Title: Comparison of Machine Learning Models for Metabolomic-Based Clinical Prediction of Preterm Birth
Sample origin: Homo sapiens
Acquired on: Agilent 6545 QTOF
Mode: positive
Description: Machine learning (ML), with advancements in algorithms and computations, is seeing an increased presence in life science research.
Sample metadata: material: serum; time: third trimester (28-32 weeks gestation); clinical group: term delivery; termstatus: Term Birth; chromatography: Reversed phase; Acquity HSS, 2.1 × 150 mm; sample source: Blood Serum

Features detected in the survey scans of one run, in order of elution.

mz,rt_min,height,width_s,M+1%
219.053,1.77,1.7e3,5,-
303.035,1.77,1.3e3,9,-
179.079,1.77,1.0e3,12,-
127.036,1.77,7.8e2,7,-
269.030,1.77,4.9e3,5,-
184.028,1.77,2.9e3,6,-
293.053,1.77,2.0e3,5,-
253.066,1.77,1.8e3,5,-
109.023,1.77,1.8e3,5,-
337.017,1.77,1.1e3,5,-
521.087,1.77,1.1e3,5,-
233.059,1.77,9.4e2,4,-
221.060,1.77,9.1e2,7,-
288.074,1.77,9.0e2,5,-
225.054,1.77,8.9e2,5,-
277.094,1.77,8.6e2,4,-
275.047,1.78,5.1e3,5,10
395.058,1.78,4.7e3,4,12
181.989,1.78,1.5e3,6,-
217.038,1.78,1.3e3,6,-
107.541,1.78,1.1e3,4,-
351.095,1.78,1.0e3,4,-
262.013,1.78,9.1e2,5,-
373.076,1.78,8.9e2,4,-
130.047,1.78,8.8e2,4,-
87.028,1.78,8.5e2,5,-
169.025,1.78,8.2e2,6,-
230.033,1.78,8.0e2,5,-
247.048,1.78,4.1e3,5,10
166.017,1.78,3.1e3,6,-
69.515,1.78,1.3e3,6,-
343.033,1.78,1.2e3,4,-
401.075,1.78,1.0e3,5,-
273.030,1.78,9.2e2,5,-
250.012,1.78,8.9e2,7,-
241.026,1.78,8.5e2,7,-
361.077,1.79,3.5e3,6,14
143.001,1.79,1.2e3,6,-
339.095,1.79,1.1e3,5,-
131.001,1.79,6.0e3,9,-
69.033,1.79,1.9e3,6,-
193.997,1.79,1.6e3,56,-
314.119,1.79,9.2e2,15,-
227.125,1.79,9.0e2,6,-
56.964,1.80,1.5e3,6,-
210.988,1.80,1.4e3,7,-
299.107,1.82,1.5e3,5,19
293.089,1.82,3.1e3,5,15
284.111,1.82,2.0e3,17,15
141.049,1.83,1.2e3,6,-
95.025,1.83,5.9e3,6,-
168.122,1.84,2.0e3,7,-
189.051,1.84,1.8e3,6,-
89.059,1.84,1.2e3,6,-
255.083,1.86,2.4e3,9,-
297.091,1.86,8.3e2,6,-
143.067,1.87,5.2e3,6,-
137.998,1.88,2.1e3,6,-
275.109,1.89,4.9e3,10,13
220.058,1.89,9.0e2,5,-
293.146,1.89,4.1e3,6,-
119.089,1.90,1.2e3,10,-
157.046,1.90,9.4e2,7,-
149.037,1.92,2.6e3,6,-
196.094,1.92,1.4e3,7,-
210.073,1.93,2.3e3,8,-
303.103,1.93,1.0e3,23,-
124.544,1.93,9.1e2,9,-
202.107,1.93,1.0e3,7,-
167.056,1.95,8.6e2,8,-
139.033,1.95,2.9e3,8,-
181.058,1.96,1.1e3,7,-
172.133,1.97,2.9e3,6,-
97.969,1.97,1.2e3,103,-
184.094,1.97,1.1e3,13,-
100.075,1.97,3.4e3,10,-
167.031,1.98,4.0e3,7,9
90.091,1.98,2.8e3,11,-
113.523,1.98,1.9e3,7,-
167.002,1.98,1.1e3,7,-
182.078,1.98,2.3e3,8,-
273.093,1.98,1.5e3,23,-
277.058,1.98,1.0e3,8,-
141.071,1.99,3.1e3,10,-
223.082,1.99,1.8e3,7,-
228.573,1.99,9.2e2,6,-
204.123,1.99,1.6e3,7,-
247.072,2.00,1.5e3,7,-
183.062,2.01,1.6e3,9,-
261.058,2.01,8.6e2,8,-
160.097,2.01,8.2e2,6,-
239.077,2.02,3.1e3,8,-
88.076,2.03,9.1e2,7,-
162.091,2.03,8.0e2,16,-
321.141,2.04,1.0e3,14,-
159.529,2.04,9.1e2,7,-
83.085,2.04,1.5e3,6,-
262.127,2.06,8.0e2,10,-
122.096,2.08,1.8e3,11,-
144.048,2.08,1.1e3,4,-
159.065,2.09,9.2e2,8,-
198.073,2.11,1.7e3,9,-
166.047,2.13,1.0e3,14,-
277.082,2.15,7.8e2,4,-
191.079,2.16,2.9e3,9,13
187.093,2.16,9.7e2,9,-
168.063,2.17,2.8e3,7,-
289.124,2.17,2.6e3,15,13
163.033,2.17,9.5e2,6,-
171.062,2.18,4.5e3,11,-
124.075,2.18,8.4e2,7,-
227.052,2.19,1.5e3,7,-
101.059,2.19,1.5e3,7,-
186.074,2.19,8.6e2,6,-
179.029,2.20,7.9e2,9,-
299.047,2.20,3.2e3,5,11
277.065,2.21,2.0e3,6,-
212.000,2.21,1.2e3,7,-
136.028,2.21,1.0e3,6,-
124.028,2.21,4.4e3,8,-
99.044,2.21,4.0e3,8,-
139.036,2.21,2.5e3,8,14
240.083,2.21,2.4e3,8,-
167.056,2.21,1.4e3,7,-
267.132,2.21,8.7e2,8,-
247.048,2.22,3.9e3,7,-
98.518,2.22,2.1e3,6,-
157.047,2.23,5.7e3,7,7
320.095,2.23,9.0e2,8,-
204.123,2.24,9.5e2,8,-
98.059,2.24,1.0e3,7,-
168.045,2.27,4.6e3,10,-
247.128,2.27,9.3e2,9,-
146.063,2.29,1.3e3,9,-
84.960,2.29,3.2e3,177,-
143.067,2.30,5.1e3,6,-
203.088,2.31,5.4e3,10,-
180.062,2.31,8.6e2,10,-
182.985,2.32,1.5e3,100,-
68.993,2.35,5.0e3,116,-
127.039,2.35,2.2e3,7,-
188.124,2.35,8.1e2,4,-
149.020,2.37,3.2e3,8,-
106.004,2.37,8.2e2,129,-
152.068,2.37,1.9e3,15,-
229.104,2.37,1.1e3,12,-
221.089,2.37,1.1e3,20,-
242.099,2.38,1.1e3,11,-
130.086,2.40,5.1e3,11,-
111.091,2.40,2.4e3,5,-
157.096,2.42,4.3e3,3,-
202.143,2.42,1.4e3,8,-
138.091,2.42,3.6e3,8,11
136.075,2.42,1.3e3,5,-
199.106,2.43,8.5e2,9,-
305.084,2.43,1.2e3,11,-
235.136,2.44,1.5e3,11,-
209.092,2.45,5.0e3,8,9
334.172,2.45,1.6e3,9,-
192.065,2.45,9.5e2,9,-
169.047,2.46,3.8e3,9,-
163.034,2.46,3.6e3,5,-
275.109,2.47,4.1e3,19,11
223.082,2.47,1.0e3,9,-
187.094,2.47,3.9e3,8,-
365.167,2.47,8.2e2,12,-
226.104,2.48,1.5e3,6,-
172.096,2.50,1.9e3,13,-
191.079,2.51,1.1e3,8,-
280.091,2.51,1.0e3,5,-
243.083,2.51,2.9e3,13,11
93.070,2.51,1.9e3,8,-
105.070,2.51,1.3e3,7,-
471.229,2.51,9.4e2,7,-
77.038,2.52,3.4e3,7,-
105.044,2.52,8.9e2,7,-
107.049,2.52,5.7e3,7,-
91.054,2.52,4.5e3,7,7
210.050,2.52,4.4e3,7,-
102.046,2.52,2.0e3,8,-
283.164,2.52,2.0e3,11,-
279.130,2.52,9.9e2,6,-
149.060,2.53,5.1e3,7,-
188.068,2.53,4.2e3,6,-
119.073,2.53,1.6e3,6,-
250.038,2.53,1.5e3,6,-
282.119,2.53,1.3e3,4,-
225.123,2.53,1.0e3,11,-
118.065,2.54,1.5e3,7,-
296.079,2.54,8.6e2,7,-
211.056,2.55,9.7e2,17,-
167.067,2.55,2.1e3,12,-
328.138,2.56,1.6e3,20,-
98.059,2.57,8.0e2,8,-
229.068,2.57,4.4e3,12,-
175.107,2.57,1.1e3,11,-
262.083,2.58,8.4e2,14,-
185.078,2.58,4.2e3,12,-
189.043,2.58,4.1e3,6,-
87.080,2.58,1.5e3,6,-
